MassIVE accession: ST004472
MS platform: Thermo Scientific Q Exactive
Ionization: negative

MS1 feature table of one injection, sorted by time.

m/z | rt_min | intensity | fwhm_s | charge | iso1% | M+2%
177.903 | 13.95 | 6.4e4 | 6 | - | - | -
132.030 | 13.95 | 5.3e4 | 6 | - | - | -
173.009 | 13.95 | 4.4e4 | 7 | - | - | -
240.870 | 13.98 | 3.0e5 | 6 | - | - | -
278.000 | 13.98 | 3.0e5 | 4 | - | - | -
238.870 | 13.98 | 1.9e5 | 6 | - | - | -
237.871 | 13.98 | 1.7e5 | 6 | - | - | -
234.872 | 13.98 | 1.7e5 | 6 | - | - | -
248.072 | 13.98 | 1.4e5 | 4 | - | - | -
416.145 | 13.98 | 1.3e5 | 4 | - | - | -
96.991 | 13.98 | 1.1e5 | 11 | - | - | -
242.872 | 13.98 | 1.0e5 | 6 | - | - | -
285.001 | 13.98 | 1.0e5 | 7 | - | - | -
239.871 | 13.98 | 9.8e4 | 6 | - | - | -
159.971 | 13.98 | 8.2e4 | 7 | - | - | -
97.931 | 13.98 | 4.1e4 | 9 | - | - | -
162.893 | 14.00 | 1.8e5 | 21 | - | - | -
194.937 | 14.00 | 1.2e5 | 13 | - | - | -
159.893 | 14.00 | 1.1e5 | 23 | - | - | -
134.916 | 14.00 | 7.1e4 | 7 | - | - | -
200.023 | 14.00 | 5.8e4 | 7 | - | - | -
114.897 | 14.00 | 3.8e4 | 76 | - | - | -
298.114 | 14.02 | 3.8e5 | 7 | - | - | -
290.119 | 14.02 | 2.0e5 | 6 | - | - | -
105.038 | 14.02 | 1.8e5 | 11 | - | - | -
304.134 | 14.02 | 1.5e5 | 6 | - | - | -
278.981 | 14.02 | 1.5e5 | 7 | - | - | -
242.051 | 14.02 | 1.3e5 | 7 | - | - | -
160.892 | 14.02 | 1.3e5 | 23 | - | - | -
156.895 | 14.02 | 1.1e5 | 13 | - | - | -
164.895 | 14.02 | 7.5e4 | 17 | - | - | -
157.052 | 14.05 | 3.2e5 | 6 | - | - | -
161.045 | 14.05 | 2.9e5 | 7 | - | - | -
204.986 | 14.05 | 2.0e5 | 29 | - | - | -
286.177 | 14.05 | 2.0e5 | 13 | 1 | 13 | -
261.049 | 14.05 | 1.7e5 | 11 | - | - | -
87.009 | 14.05 | 1.5e5 | 80 | - | - | -
219.002 | 14.05 | 1.4e5 | 29 | - | - | -
247.033 | 14.05 | 1.3e5 | 13 | - | - | -
203.991 | 14.05 | 7.6e4 | 29 | - | - | -
215.033 | 14.05 | 7.1e4 | 7 | - | - | -
161.894 | 14.05 | 6.4e4 | 24 | - | - | -
359.125 | 14.05 | 5.5e4 | 19 | - | - | -
125.024 | 14.05 | 5.0e4 | 7 | - | - | -
275.065 | 14.05 | 4.1e4 | 11 | - | - | -
337.054 | 14.07 | 5.1e4 | 7 | - | - | -
277.033 | 14.07 | 4.6e4 | 9 | - | - | -
232.893 | 14.07 | 4.3e4 | 10 | - | - | -
198.905 | 14.07 | 4.1e4 | 17 | - | - | -
160.001 | 14.07 | 3.8e4 | 29 | - | - | -
330.870 | 14.09 | 8.0e4 | 13 | - | - | -
272.969 | 14.09 | 6.3e4 | 21 | - | - | -
292.827 | 14.12 | 5.1e4 | 24 | - | - | -
239.968 | 14.12 | 5.0e4 | 11 | - | - | -
95.985 | 14.12 | 4.3e4 | 23 | - | - | -
298.861 | 14.12 | 4.0e4 | 17 | - | - | -
216.028 | 14.14 | 3.3e5 | 16 | 1 | 8 | 7
192.957 | 14.14 | 2.5e5 | 21 | - | - | -
132.946 | 14.14 | 2.5e5 | 16 | - | - | -
314.980 | 14.14 | 1.7e5 | 16 | - | - | -
492.835 | 14.14 | 1.2e5 | 10 | - | - | -
290.934 | 14.14 | 1.2e5 | 13 | - | - | -
143.970 | 14.14 | 1.2e5 | 13 | - | - | -
134.943 | 14.14 | 8.1e4 | 14 | - | - | -
396.857 | 14.14 | 6.2e4 | 14 | - | - | -
97.977 | 14.14 | 5.8e4 | 17 | - | - | -
214.905 | 14.14 | 5.8e4 | 13 | - | - | -
336.817 | 14.14 | 5.3e4 | 24 | - | - | -
298.880 | 14.14 | 5.1e4 | 14 | - | - | -
139.975 | 14.14 | 5.0e4 | 20 | - | - | -
258.945 | 14.14 | 4.9e4 | 11 | - | - | -
204.904 | 14.14 | 4.7e4 | 19 | - | - | -
299.989 | 14.14 | 4.5e4 | 13 | - | - | -
590.831 | 14.14 | 4.3e4 | 9 | - | - | -
494.815 | 14.14 | 4.1e4 | 11 | - | - | -
114.975 | 14.14 | 3.9e4 | 21 | - | - | -
75.029 | 14.14 | 3.9e4 | 27 | - | - | -
236.861 | 14.17 | 4.4e5 | 21 | - | - | -
212.957 | 14.17 | 3.9e5 | 13 | - | - | -
450.921 | 14.17 | 2.9e5 | 9 | - | - | -
350.869 | 14.17 | 2.8e5 | 13 | - | - | -
256.947 | 14.17 | 2.8e5 | 13 | - | - | -
511.146 | 14.17 | 2.6e5 | 10 | - | - | -
451.126 | 14.17 | 2.5e5 | 9 | - | - | -
296.882 | 14.17 | 2.4e5 | 14 | - | - | -
334.838 | 14.17 | 2.2e5 | 19 | - | - | -
394.859 | 14.17 | 2.1e5 | 13 | - | - | -
490.856 | 14.17 | 1.8e5 | 11 | - | - | -
159.938 | 14.17 | 1.7e5 | 11 | - | - | -
354.924 | 14.17 | 1.7e5 | 10 | - | - | -
452.900 | 14.17 | 1.7e5 | 10 | - | - | -
198.897 | 14.17 | 1.6e5 | 16 | - | - | -
412.167 | 14.17 | 1.4e5 | 11 | - | - | -
458.191 | 14.17 | 1.2e5 | 13 | - | - | -
229.093 | 14.17 | 1.2e5 | 10 | - | - | -
506.887 | 14.17 | 1.2e5 | 9 | - | - | -
432.815 | 14.17 | 1.1e5 | 11 | - | - | -
238.859 | 14.17 | 1.1e5 | 17 | - | - | -
609.123 | 14.17 | 1.0e5 | 9 | - | - | -
159.965 | 14.17 | 8.9e4 | 29 | - | - | -
160.968 | 14.17 | 8.6e4 | 16 | - | - | -
299.002 | 14.17 | 8.4e4 | 16 | - | - | -
172.001 | 14.17 | 8.4e4 | 13 | - | - | -
407.089 | 14.17 | 8.1e4 | 16 | - | - | -
472.207 | 14.17 | 8.1e4 | 11 | - | - | -
452.919 | 14.17 | 8.0e4 | 9 | - | - | -
550.877 | 14.17 | 7.9e4 | 9 | - | - | -
588.833 | 14.17 | 7.9e4 | 9 | - | - | -
416.144 | 14.17 | 7.9e4 | 13 | - | - | -
492.854 | 14.17 | 7.5e4 | 9 | - | - | -
336.836 | 14.17 | 7.5e4 | 16 | - | - | -
388.911 | 14.17 | 7.5e4 | 11 | - | - | -
448.846 | 14.17 | 7.1e4 | 11 | - | - | -
434.794 | 14.17 | 7.0e4 | 16 | - | - | -
214.955 | 14.17 | 6.2e4 | 13 | - | - | -
328.890 | 14.17 | 6.2e4 | 11 | - | - | -
336.971 | 14.17 | 5.8e4 | 13 | - | - | -
510.143 | 14.17 | 5.7e4 | 9 | - | - | -
454.899 | 14.17 | 5.4e4 | 9 | - | - | -
412.956 | 14.17 | 5.4e4 | 14 | - | - | -
356.903 | 14.17 | 5.4e4 | 7 | - | - | -
590.813 | 14.17 | 5.3e4 | 10 | - | - | -
548.898 | 14.17 | 5.1e4 | 6 | - | - | -
130.060 | 14.17 | 5.1e4 | 103 | - | - | -
549.102 | 14.17 | 5.1e4 | 7 | - | - | -
337.945 | 14.17 | 4.6e4 | 9 | - | - | -
494.834 | 14.17 | 4.6e4 | 10 | - | - | -
139.994 | 14.17 | 4.4e4 | 16 | - | - | -
688.790 | 14.17 | 4.4e4 | 9 | - | - | -
450.123 | 14.17 | 4.0e4 | 11 | - | - | -
454.880 | 14.17 | 4.0e4 | 9 | - | - | -
592.792 | 14.17 | 3.9e4 | 6 | - | - | -
151.040 | 14.19 | 7.7e4 | 148 | - | - | -
157.930 | 14.19 | 7.6e4 | 17 | - | - | -
396.838 | 14.19 | 7.3e4 | 16 | - | - | -
216.994 | 14.19 | 6.8e4 | 23 | - | - | -
352.146 | 14.21 | 1.3e5 | 11 | - | - | -
174.934 | 14.21 | 1.3e5 | 20 | - | - | -
374.949 | 14.21 | 1.0e5 | 14 | - | - | -
335.138 | 14.21 | 4.7e4 | 11 | - | - | -
230.913 | 14.24 | 4.8e4 | 21 | - | - | -
280.043 | 14.26 | 6.3e4 | 21 | - | - | -
116.959 | 14.28 | 1.4e5 | 29 | - | - | -
106.041 | 14.28 | 6.9e4 | 23 | - | - | -
132.900 | 14.31 | 6.5e4 | 19 | - | - | -
117.955 | 14.31 | 4.2e4 | 27 | - | - | -
192.018 | 14.31 | 4.0e4 | 23 | - | - | -
135.894 | 14.33 | 1.4e5 | 19 | - | - | -
137.892 | 14.33 | 4.4e4 | 19 | - | - | -
136.891 | 14.36 | 3.8e5 | 19 | - | - | -
160.949 | 14.36 | 2.7e5 | 29 | - | - | -
241.012 | 14.36 | 1.9e5 | 24 | - | - | -
145.098 | 14.36 | 4.1e4 | 34 | - | - | -
93.046 | 14.38 | 1.2e5 | 29 | - | - | -
157.005 | 14.38 | 6.0e4 | 19 | - | - | -
154.123 | 14.38 | 4.5e4 | 26 | - | - | -
121.014 | 14.38 | 4.4e4 | 7 | - | - | -
252.039 | 14.38 | 4.1e4 | 24 | - | - | -
95.980 | 14.40 | 1.2e5 | 27 | - | - | -
120.012 | 14.40 | 7.8e4 | 24 | - | - | -
154.940 | 14.40 | 3.8e4 | 99 | - | - | -
240.020 | 14.43 | 1.3e5 | 27 | 1 | 12 | -
110.072 | 14.43 | 7.7e4 | 17 | - | - | -
162.939 | 14.45 | 1.6e5 | 16 | - | - | -
96.969 | 14.45 | 1.1e5 | 30 | - | - | -
255.013 | 14.45 | 8.2e4 | 14 | - | - | -
161.944 | 14.45 | 5.1e4 | 22 | - | - | -
155.059 | 14.45 | 4.0e4 | 24 | - | - | -
76.970 | 14.48 | 2.0e5 | 30 | - | - | -
220.887 | 14.48 | 9.0e4 | 7 | - | - | -
318.864 | 14.48 | 4.7e4 | 9 | - | - | -
195.905 | 14.50 | 1.9e5 | 16 | 1 | 10 | -
189.013 | 14.50 | 1.6e5 | 10 | - | - | -
270.003 | 14.50 | 1.2e5 | 24 | - | - | -
278.929 | 14.50 | 9.7e4 | 9 | - | - | -
203.028 | 14.50 | 9.6e4 | 7 | - | - | -
236.918 | 14.50 | 8.2e4 | 9 | - | - | -
156.005 | 14.50 | 7.9e4 | 24 | - | - | -
96.977 | 14.50 | 7.7e4 | 24 | - | - | -
192.911 | 14.50 | 7.7e4 | 14 | - | - | -
365.051 | 14.50 | 6.3e4 | 23 | - | - | -
188.905 | 14.50 | 6.1e4 | 19 | - | - | -
248.072 | 14.50 | 4.3e4 | 16 | - | - | -
157.054 | 14.53 | 2.4e5 | 11 | - | - | -
239.039 | 14.53 | 8.7e4 | 11 | - | - | -
204.913 | 14.53 | 5.6e4 | 6 | - | - | -
360.932 | 14.53 | 4.9e4 | 6 | - | - | -
196.983 | 14.55 | 1.8e5 | 8 | - | - | -
220.944 | 14.55 | 1.8e5 | 8 | - | - | -
156.001 | 14.55 | 1.7e5 | 34 | - | - | -
144.975 | 14.55 | 1.2e5 | 7 | - | - | -
286.916 | 14.55 | 9.2e4 | 6 | - | - | -
271.998 | 14.55 | 5.6e4 | 19 | - | - | -
176.044 | 14.55 | 5.3e4 | 7 | - | - | -
134.973 | 14.55 | 4.6e4 | 6 | - | - | -
122.025 | 14.55 | 4.5e4 | 11 | - | - | -
145.970 | 14.55 | 4.2e4 | 7 | - | - | -
116.888 | 14.55 | 3.8e4 | 27 | - | - | -
96.976 | 14.57 | 3.5e5 | 39 | - | - | -
159.939 | 14.57 | 2.0e5 | 4 | - | - | -
118.927 | 14.57 | 1.7e5 | 4 | - | - | -
77.015 | 14.57 | 1.5e5 | 17 | - | - | -
100.985 | 14.57 | 1.5e5 | 7 | - | - | -
302.947 | 14.57 | 1.2e5 | 8 | - | - | -
237.952 | 14.57 | 1.1e5 | 13 | - | - | -
272.883 | 14.57 | 1.0e5 | 10 | - | - | -
162.960 | 14.57 | 8.7e4 | 7 | - | - | -
116.969 | 14.57 | 8.5e4 | 7 | - | - | -
156.944 | 14.57 | 8.0e4 | 4 | - | - | -
137.024 | 14.57 | 6.5e4 | 148 | - | - | -
256.995 | 14.57 | 6.3e4 | 8 | - | - | -
336.970 | 14.57 | 5.3e4 | 6 | - | - | -
278.986 | 14.60 | 4.2e5 | 10 | - | - | -
344.958 | 14.60 | 3.4e5 | 8 | - | - | -
232.979 | 14.60 | 2.4e5 | 4 | - | - | -
101.981 | 14.60 | 2.4e5 | 7 | - | - | -
352.945 | 14.60 | 2.1e5 | 10 | - | - | -
270.942 | 14.60 | 1.9e5 | 7 | - | - | -
232.924 | 14.60 | 1.6e5 | 6 | - | - | -
99.038 | 14.60 | 1.2e5 | 10 | - | - | -
293.999 | 14.60 | 1.1e5 | 6 | - | - | -
173.957 | 14.60 | 1.1e5 | 4 | - | - | -
278.000 | 14.60 | 1.0e5 | 6 | - | - | -
181.086 | 14.60 | 9.9e4 | 24 | - | - | -
466.953 | 14.60 | 8.5e4 | 6 | - | - | -
322.995 | 14.60 | 7.9e4 | 14 | - | - | -
161.035 | 14.60 | 7.1e4 | 4 | - | - | -
178.983 | 14.60 | 6.4e4 | 7 | - | - | -
174.954 | 14.60 | 5.4e4 | 11 | - | - | -
474.940 | 14.60 | 4.5e4 | 6 | - | - | -
299.006 | 14.62 | 2.5e5 | 14 | - | - | -
434.948 | 14.62 | 2.3e5 | 8 | - | - | -
258.986 | 14.62 | 1.5e5 | 14 | - | - | -
283.028 | 14.62 | 1.2e5 | 10 | - | - | -
235.181 | 14.62 | 1.2e5 | 8 | - | - | -
98.975 | 14.62 | 1.1e5 | 12 | - | - | -
258.047 | 14.62 | 9.4e4 | 19 | - | - | -
140.982 | 14.62 | 8.0e4 | 6 | - | - | -
229.009 | 14.62 | 5.9e4 | 146 | - | - | -
166.983 | 14.64 | 3.9e5 | 8 | - | - | -
442.992 | 14.64 | 2.7e5 | 14 | - | - | -
508.963 | 14.64 | 2.7e5 | 7 | - | - | -
426.961 | 14.64 | 2.6e5 | 11 | - | - | -
516.950 | 14.64 | 2.5e5 | 10 | - | - | -
590.967 | 14.64 | 2.1e5 | 10 | - | - | -
141.041 | 14.64 | 1.8e5 | 8 | - | - | -
576.972 | 14.64 | 1.5e5 | 12 | - | - | -
227.004 | 14.64 | 1.4e5 | 7 | - | - | -
318.068 | 14.64 | 1.4e5 | 19 | - | - | -
395.173 | 14.64 | 1.4e5 | 7 | - | - | -
720.949 | 14.64 | 1.2e5 | 11 | - | - | -
313.171 | 14.64 | 1.2e5 | 8 | - | - | -
245.097 | 14.64 | 1.1e5 | 7 | - | - | -
140.994 | 14.64 | 1.1e5 | 4 | - | - | -
350.044 | 14.64 | 1.1e5 | 19 | - | - | -
268.041 | 14.64 | 9.5e4 | 8 | - | - | -
638.947 | 14.64 | 8.8e4 | 10 | - | - | -
156.028 | 14.64 | 8.2e4 | 7 | - | - | -
463.011 | 14.64 | 7.8e4 | 19 | - | - | -
180.037 | 14.66 | 3.8e5 | 12 | - | - | -
343.001 | 14.66 | 2.5e5 | 15 | - | - | -
375.179 | 14.66 | 1.7e5 | 22 | - | - | -
215.015 | 14.66 | 1.2e5 | 8 | - | - | -
282.057 | 14.66 | 1.1e5 | 11 | - | - | -
606.998 | 14.66 | 9.0e4 | 7 | - | - | -
248.996 | 14.66 | 9.0e4 | 8 | - | - | -
197.048 | 14.69 | 2.7e5 | 17 | - | - | -
203.032 | 14.69 | 1.7e5 | 8 | - | - | -
140.981 | 14.69 | 1.6e5 | 22 | - | - | -
524.995 | 14.69 | 1.5e5 | 8 | - | - | -
639.954 | 14.69 | 1.4e5 | 7 | - | - | -
565.968 | 14.69 | 1.4e5 | 19 | - | - | -
494.969 | 14.69 | 1.4e5 | 11 | - | - | -
267.090 | 14.69 | 1.3e5 | 11 | - | - | -
364.060 | 14.69 | 1.0e5 | 11 | - | - | -
115.040 | 14.71 | 4.3e5 | 17 | - | - | -
347.019 | 14.71 | 4.0e5 | 26 | - | - | -
598.954 | 14.71 | 3.5e5 | 14 | - | - | -
329.987 | 14.71 | 3.1e5 | 14 | - | - | -
512.986 | 14.71 | 2.9e5 | 21 | 2 | 47 | -
201.020 | 14.71 | 2.7e5 | 17 | - | - | -
672.970 | 14.71 | 2.4e5 | 10 | - | - | -
265.074 | 14.71 | 2.3e5 | 10 | - | - | -
183.013 | 14.71 | 2.1e5 | 8 | - | - | -
463.969 | 14.71 | 1.9e5 | 10 | - | - | -
141.195 | 14.71 | 1.7e5 | 12 | - | - | -
425.004 | 14.71 | 1.7e5 | 21 | - | - | -
507.007 | 14.71 | 1.5e5 | 14 | - | - | -
180.931 | 14.71 | 1.5e5 | 14 | - | - | -
966.957 | 14.71 | 1.4e5 | 8 | - | - | -
262.876 | 14.71 | 1.3e5 | 25 | - | - | -
836.975 | 14.71 | 1.3e5 | 14 | - | - | -
225.994 | 14.71 | 1.3e5 | 25 | - | - | -
582.980 | 14.71 | 1.3e5 | 10 | - | - | -
647.971 | 14.73 | 2.5e5 | 8 | - | - | -
352.212 | 14.73 | 2.0e5 | 14 | - | - | -
137.027 | 14.73 | 1.8e5 | 14 | - | - | -
344.811 | 14.73 | 1.6e5 | 39 | - | - | -
345.221 | 14.73 | 1.5e5 | 10 | - | - | -
822.981 | 14.76 | 3.4e5 | 12 | - | - | -
803.961 | 14.76 | 2.9e5 | 10 | - | - | -
669.478 | 14.76 | 2.9e5 | 7 | - | - | -
904.983 | 14.76 | 2.6e5 | 10 | - | - | -
688.972 | 14.76 | 2.1e5 | 11 | - | - | -
381.009 | 14.76 | 1.6e5 | 18 | - | - | -
802.952 | 14.76 | 1.6e5 | 8 | - | - | -
942.997 | 14.76 | 1.4e5 | 11 | - | - | -
331.000 | 14.76 | 1.3e5 | 12 | - | - | -
554.990 | 14.76 | 8.2e4 | 12 | - | - | -
505.472 | 14.76 | 7.2e4 | 10 | - | - | -
770.975 | 14.76 | 7.1e4 | 10 | - | - | -
346.011 | 14.76 | 5.7e4 | 11 | - | - | -
649.008 | 14.78 | 4.0e5 | 17 | 1 | 14 | -
751.481 | 14.78 | 3.3e5 | 12 | - | - | -
504.970 | 14.78 | 2.9e5 | 6 | - | - | -
471.008 | 14.78 | 2.6e5 | 21 | - | - | -
731.011 | 14.78 | 2.3e5 | 11 | - | - | -
884.956 | 14.78 | 2.3e5 | 6 | - | - | -
141.050 | 14.78 | 2.0e5 | 15 | - | - | -
118.041 | 14.78 | 1.9e5 | 7 | - | - | -
967.965 | 14.78 | 1.9e5 | 7 | - | - | -
344.810 | 14.78 | 1.8e5 | 15 | - | - | -
140.910 | 14.78 | 1.5e5 | 32 | - | - | -
140.979 | 14.78 | 1.4e5 | 23 | - | - | -
633.977 | 14.78 | 1.3e5 | 11 | - | - | -
113.993 | 14.78 | 1.3e5 | 34 | - | - | -
740.978 | 14.80 | 3.6e5 | 11 | - | - | -
545.972 | 14.80 | 3.5e5 | 18 | 2 | 51 | -
82.002 | 14.80 | 2.9e5 | 7 | - | - | -
524.966 | 14.80 | 1.7e5 | 10 | - | - | -
664.983 | 14.80 | 1.5e5 | 8 | - | - | -
135.045 | 14.80 | 1.2e5 | 11 | - | - | -
426.737 | 14.80 | 5.4e4 | 11 | - | - | -
144.024 | 14.83 | 4.0e5 | 39 | - | - | -
710.479 | 14.83 | 3.2e5 | 20 | 2 | 50 | -
155.032 | 14.83 | 2.2e5 | 23 | - | - | -
956.487 | 14.83 | 2.1e5 | 4 | - | - | -
389.005 | 14.83 | 9.6e4 | 15 | - | - | -
222.981 | 14.83 | 8.5e4 | 15 | - | - | -
212.090 | 14.83 | 8.2e4 | 19 | - | - | -
198.074 | 14.83 | 5.5e4 | 8 | - | - | -
699.000 | 14.85 | 3.4e5 | 20 | - | - | -
576.997 | 14.85 | 3.2e5 | 14 | - | - | -
915.485 | 14.85 | 2.6e5 | 18 | - | - | -
511.025 | 14.85 | 2.1e5 | 15 | - | - | -
845.964 | 14.85 | 2.0e5 | 10 | - | - | -
224.999 | 14.85 | 1.9e5 | 21 | - | - | -
996.986 | 14.85 | 1.6e5 | 6 | - | - | -
636.492 | 14.85 | 1.6e5 | 12 | - | - | -
659.000 | 14.87 | 4.2e5 | 27 | - | - | -
863.004 | 14.87 | 3.2e5 | 16 | - | - | -
104.035 | 14.87 | 1.9e5 | 6 | - | - | -
636.017 | 14.87 | 1.6e5 | 12 | - | - | -
741.003 | 14.89 | 4.0e5 | 30 | - | - | -
444.984 | 14.89 | 2.1e5 | 19 | - | - | -
595.491 | 14.89 | 2.0e5 | 7 | - | - | -
388.272 | 14.89 | 1.2e5 | 15 | - | - | -
751.983 | 14.89 | 9.5e4 | 17 | - | - | -
118.969 | 14.92 | 3.7e5 | 29 | - | - | -
534.492 | 14.92 | 3.5e5 | 25 | - | - | -
781.003 | 14.92 | 3.1e5 | 11 | - | - | -
885.963 | 14.92 | 2.9e5 | 17 | 2 | 59 | -
927.968 | 14.92 | 1.8e5 | 19 | - | - | -
504.995 | 14.92 | 1.7e5 | 13 | - | - | -
675.022 | 14.92 | 6.9e4 | 20 | - | - | -
985.507 | 14.94 | 3.2e5 | 6 | - | - | -
157.011 | 14.94 | 2.6e5 | 15 | - | - | -
729.974 | 14.94 | 1.9e5 | 9 | - | - | -
895.016 | 14.94 | 7.1e4 | 9 | - | - | -
633.546 | 14.96 | 3.0e5 | 19 | - | - | -
616.997 | 14.96 | 2.7e5 | 7 | - | - | -
263.148 | 14.96 | 9.8e4 | 30 | - | - | -
783.024 | 14.96 | 7.0e4 | 7 | - | - | -
472.036 | 14.99 | 3.8e5 | 25 | - | - | -
860.994 | 14.99 | 3.6e5 | 27 | - | - | -
701.022 | 14.99 | 3.3e5 | 8 | - | - | -
751.482 | 14.99 | 3.2e5 | 8 | - | - | -
265.016 | 14.99 | 3.0e5 | 11 | - | - | -
280.978 | 14.99 | 2.7e5 | 25 | - | - | -
196.994 | 14.99 | 2.5e5 | 6 | - | - | -
304.962 | 14.99 | 1.9e5 | 6 | - | - | -
880.547 | 14.99 | 1.9e5 | 11 | - | - | -
304.965 | 14.99 | 1.4e5 | 12 | - | - | -
813.014 | 14.99 | 1.1e5 | 22 | - | - | -
796.324 | 14.99 | 7.3e4 | 8 | - | - | -
304.945 | 14.99 | 6.9e4 | 14 | - | - | -
717.017 | 15.01 | 2.6e5 | 18 | - | - | -
867.518 | 15.01 | 2.2e5 | 5 | - | - | -
209.999 | 15.01 | 2.0e5 | 4 | - | - | -
756.494 | 15.01 | 1.1e5 | 6 | - | - | -
942.995 | 15.01 | 1.1e5 | 5 | - | - | -
80.925 | 15.01 | 6.3e4 | 7 | - | - | -
362.981 | 15.02 | 2.7e5 | 8 | - | - | -
158.939 | 15.02 | 2.6e5 | 6 | - | - | -
837.995 | 15.02 | 2.5e5 | 7 | - | - | -
140.008 | 15.02 | 1.8e5 | 7 | - | - | -
944.506 | 15.03 | 4.0e5 | 21 | 2 | 62 | -
703.010 | 15.03 | 3.8e5 | 19 | - | - | -
632.523 | 15.03 | 3.4e5 | 11 | - | - | -
674.538 | 15.03 | 2.7e5 | 23 | - | - | -
